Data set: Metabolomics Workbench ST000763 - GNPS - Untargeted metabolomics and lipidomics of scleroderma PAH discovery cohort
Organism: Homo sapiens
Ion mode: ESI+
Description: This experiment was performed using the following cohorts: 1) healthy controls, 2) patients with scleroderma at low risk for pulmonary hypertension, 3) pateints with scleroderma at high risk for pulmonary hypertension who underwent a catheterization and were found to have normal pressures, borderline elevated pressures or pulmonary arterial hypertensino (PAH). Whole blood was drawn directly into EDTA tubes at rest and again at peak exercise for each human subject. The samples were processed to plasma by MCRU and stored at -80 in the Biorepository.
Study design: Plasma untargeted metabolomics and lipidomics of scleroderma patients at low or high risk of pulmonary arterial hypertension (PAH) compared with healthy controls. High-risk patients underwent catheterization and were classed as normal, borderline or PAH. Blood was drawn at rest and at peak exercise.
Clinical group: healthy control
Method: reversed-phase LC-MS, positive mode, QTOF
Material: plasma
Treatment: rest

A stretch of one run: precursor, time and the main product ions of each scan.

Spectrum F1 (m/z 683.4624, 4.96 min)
++++ [above 70% of base peak]: 683.4676 | +++ [30-70%]: 623.3130 | + [below 10%]: 59.0625	413.2655	511.1794	579.5251	622.3145	623.3386	623.4379	623.4603

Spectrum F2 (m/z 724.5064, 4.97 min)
++++ [above 70% of base peak]: 724.5154 | +++ [30-70%]: 683.2275 | + [below 10%]: 100.1138	102.1275	103.1320	119.0854	184.0721	485.3650	625.4537	665.4222

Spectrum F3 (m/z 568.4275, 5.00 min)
++++ [above 70% of base peak]: 568.4291 | ++ [10-30%]: 476.3626	551.3215 | + [below 10%]: 100.1158	173.1348	185.1322	372.2436	401.3087	533.4777	551.4673

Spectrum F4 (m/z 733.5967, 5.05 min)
++++ [above 70% of base peak]: 675.5443 | ++ [10-30%]: 184.0737	733.5974

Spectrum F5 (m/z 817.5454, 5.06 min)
++++ [above 70% of base peak]: 817.5435 | +++ [30-70%]: 688.3954 | ++ [10-30%]: 576.2702	632.3306	713.4919	744.4543 | + [below 10%]: 163.1118	219.1740	503.2910	757.5338

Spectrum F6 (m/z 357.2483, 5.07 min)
++++ [above 70% of base peak]: 357.2478 | +++ [30-70%]: 348.2421 | ++ [10-30%]: 162.9474	236.2359	340.3262 | + [below 10%]: 88.1134	102.1312	118.9161	133.0663	222.0129

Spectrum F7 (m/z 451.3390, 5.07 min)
++++ [above 70% of base peak]: 352.3538 | +++ [30-70%]: 59.0640	434.3315 | ++ [10-30%]: 60.0675 | + [below 10%]: 60.0836	100.1142	102.1315	127.1509	149.0228	434.1803

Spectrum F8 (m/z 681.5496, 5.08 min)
++++ [above 70% of base peak]: 681.5497 | +++ [30-70%]: 622.4772 | ++ [10-30%]: 498.4828 | + [below 10%]: 59.0649	468.4760	474.4650	509.1822	565.2573	621.3091	639.3177

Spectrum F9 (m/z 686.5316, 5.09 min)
++++ [above 70% of base peak]: 675.5414 | +++ [30-70%]: 184.0723	686.5251 | ++ [10-30%]: 514.4536	638.4533 | + [below 10%]: 474.4758	638.4771	669.4230	676.5551

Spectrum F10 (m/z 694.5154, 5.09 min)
++++ [above 70% of base peak]: 694.5168 | +++ [30-70%]: 579.5359 | + [below 10%]: 280.2653	474.4652	492.4836	654.4293	664.9875	677.5095

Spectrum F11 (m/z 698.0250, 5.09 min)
++++ [above 70% of base peak]: 514.4598	638.4510 | +++ [30-70%]: 515.4606	639.4539 | ++ [10-30%]: 698.0282 | + [below 10%]: 146.9816	474.4648	492.4765

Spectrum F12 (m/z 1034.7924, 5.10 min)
++++ [above 70% of base peak]: 697.5202	1034.7881 | ++ [10-30%]: 638.4550	697.4824 | + [below 10%]: 413.2523	414.2628	514.4601	638.4317	644.2804	698.5326

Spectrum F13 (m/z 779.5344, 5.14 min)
++++ [above 70% of base peak]: 779.5388 | ++ [10-30%]: 184.0732	697.5260 | + [below 10%]: 185.0758	514.4609	638.4521	678.5056	719.2821

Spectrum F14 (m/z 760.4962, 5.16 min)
++++ [above 70% of base peak]: 702.5631	760.5002 | +++ [30-70%]: 184.0731 | ++ [10-30%]: 700.4886	743.5459 | + [below 10%]: 59.0629	185.0762	308.2940	309.2990	701.5576

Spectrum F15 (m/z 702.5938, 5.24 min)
++++ [above 70% of base peak]: 184.0732 | +++ [30-70%]: 185.0761 | ++ [10-30%]: 684.5521 | + [below 10%]: 86.0979	125.0004	700.3181

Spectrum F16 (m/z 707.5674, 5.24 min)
++++ [above 70% of base peak]: 707.5684 | ++ [10-30%]: 524.5004	648.4911 | + [below 10%]: 184.0739	494.4933	500.4764	518.4859	705.2878

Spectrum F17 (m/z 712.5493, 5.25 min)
++++ [above 70% of base peak]: 701.5556 | ++ [10-30%]: 184.0724	540.4724	664.4648 | + [below 10%]: 500.4811	665.4744	695.5140	702.5607

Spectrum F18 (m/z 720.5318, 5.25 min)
++++ [above 70% of base peak]: 720.5319 | ++ [10-30%]: 621.3450 | + [below 10%]: 100.1123	184.0725	185.0778	461.7918	500.4832	518.4907	680.4377	690.9951

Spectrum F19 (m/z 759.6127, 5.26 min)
++++ [above 70% of base peak]: 701.5598 | ++ [10-30%]: 184.0738	759.6066

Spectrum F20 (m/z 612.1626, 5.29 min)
++++ [above 70% of base peak]: 281.0508	355.0691	612.1665 | +++ [30-70%]: 297.0826 | ++ [10-30%]: 207.0334	223.0630	371.1013	595.1399 | + [below 10%]: 267.0010	373.0802

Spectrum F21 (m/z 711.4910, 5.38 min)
++++ [above 70% of base peak]: 652.4675 | +++ [30-70%]: 528.4755 | + [below 10%]: 59.0634	709.2707

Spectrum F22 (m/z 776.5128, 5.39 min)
++++ [above 70% of base peak]: 184.0732	689.5595 | ++ [10-30%]: 185.0766	593.4543	717.4429 | + [below 10%]: 186.0783	355.0721	371.0998	774.1005

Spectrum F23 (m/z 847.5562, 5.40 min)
++++ [above 70% of base peak]: 847.5590 | +++ [30-70%]: 787.5253 | ++ [10-30%]: 552.3427	770.5100	830.5269 | + [below 10%]: 219.1751	574.2551	630.3160	664.5198	774.5671

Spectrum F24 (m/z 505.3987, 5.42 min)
++++ [above 70% of base peak]: 505.4002 | +++ [30-70%]: 59.0632 | ++ [10-30%]: 470.3817 | + [below 10%]: 84.0825	115.0887	259.1689	422.2684	473.3951	503.7983

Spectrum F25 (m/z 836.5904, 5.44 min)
++++ [above 70% of base peak]: 778.5397 | +++ [30-70%]: 836.5791 | ++ [10-30%]: 184.0721 | + [below 10%]: 165.0943	429.3745	653.4659	711.5298	777.4405	818.6039

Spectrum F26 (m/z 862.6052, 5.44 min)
++++ [above 70% of base peak]: 804.5537 | ++ [10-30%]: 184.0720	862.6064 | + [below 10%]: 775.5677

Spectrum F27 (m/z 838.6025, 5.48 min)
++++ [above 70% of base peak]: 780.5498 | ++ [10-30%]: 184.0722	838.6008 | + [below 10%]: 753.5206

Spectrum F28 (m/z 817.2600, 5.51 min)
++++ [above 70% of base peak]: 730.5358 | ++ [10-30%]: 184.0731	817.2572 | + [below 10%]: 179.1059	219.1746	800.5172

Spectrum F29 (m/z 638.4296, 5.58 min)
++++ [above 70% of base peak]: 638.4324 | ++ [10-30%]: 88.1139	621.3089 | + [below 10%]: 223.0499	279.1151	335.1776	453.1323	509.1847	551.3138	565.2520

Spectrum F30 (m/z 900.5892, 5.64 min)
++++ [above 70% of base peak]: 840.5526 | +++ [30-70%]: 756.5478	757.5567	802.5316 | ++ [10-30%]: 117.1035	184.0771	542.3380	758.5588	778.5256	856.5607

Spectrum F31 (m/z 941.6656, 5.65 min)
++++ [above 70% of base peak]: 854.5708 | ++ [10-30%]: 756.5604 | + [below 10%]: 184.0731	720.4460	757.5450	778.5394	779.5239	882.4846	882.5101	883.4917

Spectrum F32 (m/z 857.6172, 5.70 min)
++++ [above 70% of base peak]: 756.5482 | ++ [10-30%]: 184.0730	757.5557	758.5572 | + [below 10%]: 578.5211	579.5211	580.5278	799.5644	813.5100	840.5598

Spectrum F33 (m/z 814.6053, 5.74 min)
++++ [above 70% of base peak]: 756.5511 | ++ [10-30%]: 184.0727	814.6038

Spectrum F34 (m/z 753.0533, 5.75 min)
++++ [above 70% of base peak]: 703.5718	725.5532 | +++ [30-70%]: 184.0727 | ++ [10-30%]: 542.4882	619.4648	666.4802	743.4631	753.0469 | + [below 10%]: 704.5736	726.5582

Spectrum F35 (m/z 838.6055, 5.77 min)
++++ [above 70% of base peak]: 780.5527 | ++ [10-30%]: 184.0734	838.6052

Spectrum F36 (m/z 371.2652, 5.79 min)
++++ [above 70% of base peak]: 371.2638 | +++ [30-70%]: 162.9460	362.2611 | ++ [10-30%]: 264.2717 | + [below 10%]: 86.0943	118.9210	129.0550	222.0176	241.1736	354.3640

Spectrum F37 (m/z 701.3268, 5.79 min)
++++ [above 70% of base peak]: 184.0748 | ++ [10-30%]: 683.5538	684.4811

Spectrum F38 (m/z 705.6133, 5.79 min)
++++ [above 70% of base peak]: 184.0735 | +++ [30-70%]: 185.0765	186.0780 | ++ [10-30%]: 687.5679 | + [below 10%]: 86.0985	125.0006	703.3265

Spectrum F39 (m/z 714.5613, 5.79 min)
++++ [above 70% of base peak]: 703.5732 | +++ [30-70%]: 184.0728	573.4863	666.4755 | ++ [10-30%]: 542.4899 | + [below 10%]: 667.4782	704.5790

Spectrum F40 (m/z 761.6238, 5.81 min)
++++ [above 70% of base peak]: 703.5721 | ++ [10-30%]: 184.0731

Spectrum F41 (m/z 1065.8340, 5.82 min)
++++ [above 70% of base peak]: 703.5724	725.5540 | +++ [30-70%]: 1065.8369 | ++ [10-30%]: 184.0715	666.4683	780.5464 | + [below 10%]: 704.5868	782.5779	783.5682	806.5604

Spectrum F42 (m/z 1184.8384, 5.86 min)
++++ [above 70% of base peak]: 804.5481	1184.8354 | +++ [30-70%]: 782.5670	783.5699	805.5544 | ++ [10-30%]: 806.5659 | + [below 10%]: 184.0738	745.4763	784.5749	807.5687

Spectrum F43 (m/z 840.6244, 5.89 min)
++++ [above 70% of base peak]: 782.5670 | ++ [10-30%]: 184.0735	840.6194

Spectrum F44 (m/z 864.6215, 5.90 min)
++++ [above 70% of base peak]: 806.5686 | +++ [30-70%]: 864.6189 | ++ [10-30%]: 604.5339 | + [below 10%]: 184.0738

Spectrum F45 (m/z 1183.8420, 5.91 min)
++++ [above 70% of base peak]: 1183.8248 | ++ [10-30%]: 778.5330	779.5424	804.5482	805.5538 | + [below 10%]: 751.5631	780.5527	782.5710	806.5296	806.5582

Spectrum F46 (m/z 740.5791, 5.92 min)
++++ [above 70% of base peak]: 599.4952 | +++ [30-70%]: 184.0731 | ++ [10-30%]: 598.4911 | + [below 10%]: 313.2733	314.2783	315.2801	597.4864	681.4498	728.5115	729.5864

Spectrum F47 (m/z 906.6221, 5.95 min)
++++ [above 70% of base peak]: 629.5400 | +++ [30-70%]: 628.5351 | ++ [10-30%]: 627.5311	889.5681 | + [below 10%]: 341.3064	342.3093	806.5709

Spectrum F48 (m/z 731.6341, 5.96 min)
++++ [above 70% of base peak]: 184.0737 | +++ [30-70%]: 185.0768 | ++ [10-30%]: 186.0784 | + [below 10%]: 125.0005	713.5859	729.2565

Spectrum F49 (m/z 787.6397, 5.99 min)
++++ [above 70% of base peak]: 729.5879 | +++ [30-70%]: 184.0736 | ++ [10-30%]: 727.5732 | + [below 10%]: 185.0788	186.0780	646.4832	728.4777	754.5263	770.5851	782.5706

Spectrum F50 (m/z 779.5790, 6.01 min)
++++ [above 70% of base peak]: 779.5683 | ++ [10-30%]: 184.0741	732.5528	733.5599	734.5587	754.5392 | + [below 10%]: 185.0748	720.4639	729.5822	735.5599

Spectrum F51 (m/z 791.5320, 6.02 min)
++++ [above 70% of base peak]: 733.5578 | ++ [10-30%]: 184.0735	732.5552 | + [below 10%]: 650.5228	754.5341	782.5683

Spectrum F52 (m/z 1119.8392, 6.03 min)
++++ [above 70% of base peak]: 705.5938	727.5776	1119.8312 | +++ [30-70%]: 728.5760	732.5648	807.5717	808.5938	1084.7189	1102.6941 | ++ [10-30%]: 706.6106

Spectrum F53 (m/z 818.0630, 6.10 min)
++++ [above 70% of base peak]: 759.5688 | +++ [30-70%]: 184.0724 | ++ [10-30%]: 760.5688	805.5469	806.5643	807.5583	809.5912 | + [below 10%]: 782.5714	804.5601	808.5790

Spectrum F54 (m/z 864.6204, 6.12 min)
++++ [above 70% of base peak]: 806.5687 | +++ [30-70%]: 864.6162 | ++ [10-30%]: 184.0727 | + [below 10%]: 522.5249	540.5317	679.5778	782.5585	804.5345

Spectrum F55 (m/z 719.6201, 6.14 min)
++++ [above 70% of base peak]: 184.0730 | +++ [30-70%]: 185.0761 | ++ [10-30%]: 186.0777 | + [below 10%]: 124.9996	701.5815	717.3072

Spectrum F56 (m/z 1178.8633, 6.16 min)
++++ [above 70% of base peak]: 782.5669 | +++ [30-70%]: 758.5666	783.5695 | ++ [10-30%]: 759.5717 | + [below 10%]: 184.0732

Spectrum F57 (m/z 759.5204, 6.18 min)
++++ [above 70% of base peak]: 184.0728 | +++ [30-70%]: 185.0751 | ++ [10-30%]: 125.0001	757.1489 | + [below 10%]: 86.0981	184.8561	184.9616	496.3392	497.3413	576.5068

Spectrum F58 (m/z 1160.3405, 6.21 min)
++++ [above 70% of base peak]: 780.5521 | +++ [30-70%]: 758.5673	804.5471	1160.3285 | ++ [10-30%]: 781.5554	782.5635 | + [below 10%]: 184.0728	597.4890	721.4603	759.5701

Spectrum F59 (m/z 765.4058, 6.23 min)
++++ [above 70% of base peak]: 624.5062 | +++ [30-70%]: 580.5376 | ++ [10-30%]: 623.5020 | + [below 10%]: 579.5314

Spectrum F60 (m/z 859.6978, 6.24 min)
++++ [above 70% of base peak]: 184.0730	758.5651 | ++ [10-30%]: 759.5685 | + [below 10%]: 185.0760	760.5703

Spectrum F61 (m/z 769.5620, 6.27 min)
++++ [above 70% of base peak]: 184.0730	758.5629 | +++ [30-70%]: 580.5355 | ++ [10-30%]: 721.4764 | + [below 10%]: 185.0768	597.4826	600.5060	710.4794	752.5597	759.5660

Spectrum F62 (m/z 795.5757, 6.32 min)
++++ [above 70% of base peak]: 784.5846 | +++ [30-70%]: 795.5748 | ++ [10-30%]: 184.0727	623.4970	747.4897 | + [below 10%]: 601.5200	626.5209	785.5897	786.5895	787.5911

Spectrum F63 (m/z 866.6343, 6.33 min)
++++ [above 70% of base peak]: 808.5833 | +++ [30-70%]: 866.6288 | ++ [10-30%]: 184.0730 | + [below 10%]: 606.5536

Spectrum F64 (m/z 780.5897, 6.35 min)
++++ [above 70% of base peak]: 184.0732	758.5694	759.5715 | +++ [30-70%]: 597.4858	721.4751 | + [below 10%]: 146.9827	575.5071	625.5202

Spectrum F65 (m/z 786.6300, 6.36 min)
++++ [above 70% of base peak]: 184.0726 | +++ [30-70%]: 185.0757 | ++ [10-30%]: 186.0775	784.0793 | + [below 10%]: 86.0976	125.0001

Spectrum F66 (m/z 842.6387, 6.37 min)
++++ [above 70% of base peak]: 784.5853 | ++ [10-30%]: 184.0738	842.6367

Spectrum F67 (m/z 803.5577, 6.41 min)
++++ [above 70% of base peak]: 803.5586 | + [below 10%]: 184.0738	478.3293	504.3408	528.3461	601.5212	675.4454	763.4644	784.5793	796.5663

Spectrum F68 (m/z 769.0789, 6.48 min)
++++ [above 70% of base peak]: 184.0723 | ++ [10-30%]: 185.0756	735.5724	753.5878	769.0724 | + [below 10%]: 186.0778	627.5228	731.6013	734.5710	736.5602

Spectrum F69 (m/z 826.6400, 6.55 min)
++++ [above 70% of base peak]: 768.5891 | ++ [10-30%]: 184.0729	826.6386

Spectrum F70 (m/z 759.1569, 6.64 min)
++++ [above 70% of base peak]: 184.0732 | ++ [10-30%]: 185.0751 | + [below 10%]: 124.9992	186.0771

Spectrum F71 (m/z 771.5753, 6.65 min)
++++ [above 70% of base peak]: 184.0732 | +++ [30-70%]: 760.5826 | ++ [10-30%]: 185.0762 | + [below 10%]: 124.9999	599.5012	723.4933	761.5850	769.1406

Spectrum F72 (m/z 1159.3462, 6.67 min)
++++ [above 70% of base peak]: 1159.3431 | ++ [10-30%]: 760.5807	761.5887	762.5939 | + [below 10%]: 504.3393	763.5914	771.5889	786.6068	798.5948	834.6087

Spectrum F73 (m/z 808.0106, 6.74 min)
++++ [above 70% of base peak]: 786.5974	787.5999 | +++ [30-70%]: 184.0731	788.6050 | + [below 10%]: 185.0748	625.5108	749.5142

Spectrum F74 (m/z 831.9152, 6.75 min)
++++ [above 70% of base peak]: 810.5998 | +++ [30-70%]: 184.0730	773.5073 | ++ [10-30%]: 649.5188	786.6122	811.5915	811.6210	812.6140 | + [below 10%]: 648.5750	772.5749

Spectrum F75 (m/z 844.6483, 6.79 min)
++++ [above 70% of base peak]: 786.5997 | ++ [10-30%]: 184.0734	844.6458

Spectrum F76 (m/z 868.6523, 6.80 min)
++++ [above 70% of base peak]: 810.5997 | ++ [10-30%]: 184.0745	868.6489

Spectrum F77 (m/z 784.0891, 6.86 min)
++++ [above 70% of base peak]: 184.0730 | + [below 10%]: 125.0006	185.0764	749.5104	759.5940	760.5812	781.1478	781.5627

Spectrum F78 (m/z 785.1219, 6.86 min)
++++ [above 70% of base peak]: 184.0732 | ++ [10-30%]: 185.0765	760.5823	761.5873	782.5674	783.5717 | + [below 10%]: 125.0001	626.5146	724.4911	750.5099

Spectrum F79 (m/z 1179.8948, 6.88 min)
++++ [above 70% of base peak]: 786.6027 | +++ [30-70%]: 787.6020 | + [below 10%]: 184.0719	788.5977	808.5854	809.5775	813.6044

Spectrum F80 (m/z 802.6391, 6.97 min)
++++ [above 70% of base peak]: 744.5880 | +++ [30-70%]: 184.0736 | + [below 10%]: 185.0771	186.0785	219.1766	603.5374	770.6020	774.6003	775.6038	786.6022

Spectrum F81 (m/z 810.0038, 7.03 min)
++++ [above 70% of base peak]: 184.0726 | ++ [10-30%]: 626.5184	750.5117 | + [below 10%]: 604.5380	751.4965	759.6324	782.6305	784.5851	786.5856	787.6198

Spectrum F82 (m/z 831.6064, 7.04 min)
++++ [above 70% of base peak]: 184.0729	773.6230 | +++ [30-70%]: 506.3612	528.3450	744.5912 | ++ [10-30%]: 629.5506	648.5719	689.4554	772.5147	772.5532

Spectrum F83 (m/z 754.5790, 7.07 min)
++++ [above 70% of base peak]: 613.5499 | +++ [30-70%]: 390.3084 | ++ [10-30%]: 389.3037	391.3120 | + [below 10%]: 363.2909	364.2615	365.2631	366.2644	695.4952	736.5585

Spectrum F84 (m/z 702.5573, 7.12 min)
++++ [above 70% of base peak]: 339.2890 | +++ [30-70%]: 364.2614	561.5252 | ++ [10-30%]: 311.2584	313.2749 | + [below 10%]: 279.2679	390.2758	392.2917	462.3007	684.5281

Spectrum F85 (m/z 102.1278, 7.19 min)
++++ [above 70% of base peak]: 102.1294 | +++ [30-70%]: 60.0476 | ++ [10-30%]: 60.0839 | + [below 10%]: 57.0739	58.0682	72.0845	74.0989

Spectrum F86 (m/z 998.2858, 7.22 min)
++++ [above 70% of base peak]: 998.2898 | ++ [10-30%]: 355.0710	371.0979	429.0876	445.1253 | + [below 10%]: 281.0519	503.0968	788.6092	810.5884	921.6161

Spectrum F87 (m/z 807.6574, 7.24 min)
++++ [above 70% of base peak]: 748.5609 | +++ [30-70%]: 624.5676 | ++ [10-30%]: 579.5334	720.5543

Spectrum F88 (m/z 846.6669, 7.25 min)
++++ [above 70% of base peak]: 788.6155 | ++ [10-30%]: 184.0735

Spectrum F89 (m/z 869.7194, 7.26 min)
++++ [above 70% of base peak]: 811.6678 | ++ [10-30%]: 184.0739	869.7167

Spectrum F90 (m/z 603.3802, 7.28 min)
++++ [above 70% of base peak]: 88.1137 | ++ [10-30%]: 89.1209	335.1755 | + [below 10%]: 57.0738	213.1235	285.9797

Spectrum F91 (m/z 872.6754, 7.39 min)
++++ [above 70% of base peak]: 814.6307 | +++ [30-70%]: 872.6689 | ++ [10-30%]: 184.0731

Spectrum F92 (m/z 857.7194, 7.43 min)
++++ [above 70% of base peak]: 799.6605 | ++ [10-30%]: 184.0732 | + [below 10%]: 797.6368

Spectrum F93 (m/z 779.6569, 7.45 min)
++++ [above 70% of base peak]: 779.6561 | +++ [30-70%]: 387.2897	388.2905	638.5582 | ++ [10-30%]: 392.2914	393.2975	420.3245	720.5860 | + [below 10%]: 360.2624	761.5693

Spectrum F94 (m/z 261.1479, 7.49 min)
++++ [above 70% of base peak]: 98.9748 | +++ [30-70%]: 99.9810	139.9997	141.0033 | ++ [10-30%]: 158.9991	159.0308	160.0282	160.0443	200.0241	201.0573

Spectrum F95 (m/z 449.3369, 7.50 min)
++++ [above 70% of base peak]: 449.3372 | +++ [30-70%]: 59.0631	419.3121 | + [below 10%]: 162.9467	184.0762	222.0203	262.2519	350.3437	410.3070	419.8106

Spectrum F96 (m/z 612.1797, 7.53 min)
++++ [above 70% of base peak]: 577.5124	612.1807 | +++ [30-70%]: 314.2766	576.5012 | ++ [10-30%]: 313.2709	315.2807	338.2751	339.2872	340.2931	595.5206

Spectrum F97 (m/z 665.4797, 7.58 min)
++++ [above 70% of base peak]: 609.3969 | +++ [30-70%]: 496.2675	497.2734	553.3306 | ++ [10-30%]: 440.2027	441.2104	552.3246	608.3935 | + [below 10%]: 495.2655	630.5258

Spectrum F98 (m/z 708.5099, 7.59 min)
++++ [above 70% of base peak]: 708.5077 | +++ [30-70%]: 663.4533 | ++ [10-30%]: 495.2658	551.3242	607.3871 | + [below 10%]: 383.1395	439.2045	593.5566	667.2434

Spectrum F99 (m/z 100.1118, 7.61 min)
++++ [above 70% of base peak]: 55.0580	100.1142 | +++ [30-70%]: 83.0875 | + [below 10%]: 53.0430	55.0834	58.0679

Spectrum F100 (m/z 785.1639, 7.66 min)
++++ [above 70% of base peak]: 184.0757	760.5941 | ++ [10-30%]: 782.5416

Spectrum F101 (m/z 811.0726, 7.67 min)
++++ [above 70% of base peak]: 751.5776 | +++ [30-70%]: 627.5858 | ++ [10-30%]: 184.0735	626.5850 | + [below 10%]: 750.5575	750.5867	752.5585	752.5917	786.6176	787.6818

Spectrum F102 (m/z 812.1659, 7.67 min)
++++ [above 70% of base peak]: 184.0721	787.6642	788.6708	809.6466	810.6521 | +++ [30-70%]: 812.1624 | ++ [10-30%]: 750.5760	751.5825	752.5795	777.5900

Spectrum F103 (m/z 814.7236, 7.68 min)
++++ [above 70% of base peak]: 184.0728 | +++ [30-70%]: 185.0761 | ++ [10-30%]: 796.6768 | + [below 10%]: 124.9997	812.0852

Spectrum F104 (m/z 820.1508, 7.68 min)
++++ [above 70% of base peak]: 820.1495 | + [below 10%]: 184.0741	612.5951	630.6182	760.6306	761.5794	761.6172	762.5986	766.5462	790.6148

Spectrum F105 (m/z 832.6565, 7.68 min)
++++ [above 70% of base peak]: 832.6628 | ++ [10-30%]: 774.6405 | + [below 10%]: 184.0739	630.6121	649.5164	670.6230	691.5870	773.5240	787.6575	803.1213

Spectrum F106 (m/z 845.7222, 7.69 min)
++++ [above 70% of base peak]: 787.6686 | ++ [10-30%]: 184.0733	845.7212

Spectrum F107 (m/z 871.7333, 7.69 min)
++++ [above 70% of base peak]: 813.6839 | ++ [10-30%]: 184.0731	871.7334 | + [below 10%]: 811.6578

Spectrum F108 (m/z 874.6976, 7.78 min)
++++ [above 70% of base peak]: 816.6492 | +++ [30-70%]: 184.0730 | + [below 10%]: 787.6607	835.6553	836.6654

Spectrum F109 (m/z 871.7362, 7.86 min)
++++ [above 70% of base peak]: 813.6809 | +++ [30-70%]: 871.7316 | ++ [10-30%]: 184.0732 | + [below 10%]: 766.6519	784.5734	813.6165

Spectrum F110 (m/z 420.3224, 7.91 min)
++++ [above 70% of base peak]: 420.3181 | ++ [10-30%]: 162.9439	411.3133 | + [below 10%]: 86.0993	222.0169	264.2704	312.9985	325.0454	385.3478	392.3240

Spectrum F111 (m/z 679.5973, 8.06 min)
++++ [above 70% of base peak]: 679.5989 | ++ [10-30%]: 59.0634 | + [below 10%]: 262.2494	580.5771	581.5264	602.5878	603.5902	620.6036	621.6060	661.6279

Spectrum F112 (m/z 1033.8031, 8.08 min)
++++ [above 70% of base peak]: 643.5248	1033.8059 | ++ [10-30%]: 413.2663 | + [below 10%]: 642.5784

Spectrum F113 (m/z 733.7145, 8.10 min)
++++ [above 70% of base peak]: 733.7155 | ++ [10-30%]: 88.1131 | + [below 10%]: 184.0743	185.0762	264.2712	548.3456	628.5974	628.6198	646.6039	646.6272

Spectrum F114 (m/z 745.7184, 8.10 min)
++++ [above 70% of base peak]: 628.6000 | ++ [10-30%]: 262.2532	646.6060	745.7180 | + [below 10%]: 184.0700	252.2799	264.2671	604.5377	610.5949

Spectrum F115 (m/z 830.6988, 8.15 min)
++++ [above 70% of base peak]: 830.6974 | ++ [10-30%]: 650.6385	668.6534	812.6854 | + [below 10%]: 184.0725	632.6270	649.6270	821.7081	822.7059	823.6734

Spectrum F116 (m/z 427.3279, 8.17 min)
++++ [above 70% of base peak]: 427.3280 | ++ [10-30%]: 162.9458	418.3199 | + [below 10%]: 86.0985	184.0746	185.1206	222.0211	264.2678	295.2049	368.3897

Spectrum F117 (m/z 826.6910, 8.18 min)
++++ [above 70% of base peak]: 815.6984 | ++ [10-30%]: 184.0723	654.6106	778.6036 | + [below 10%]: 816.6987

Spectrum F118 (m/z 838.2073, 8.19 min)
++++ [above 70% of base peak]: 778.6042	779.6090 | +++ [30-70%]: 654.6140	655.6162
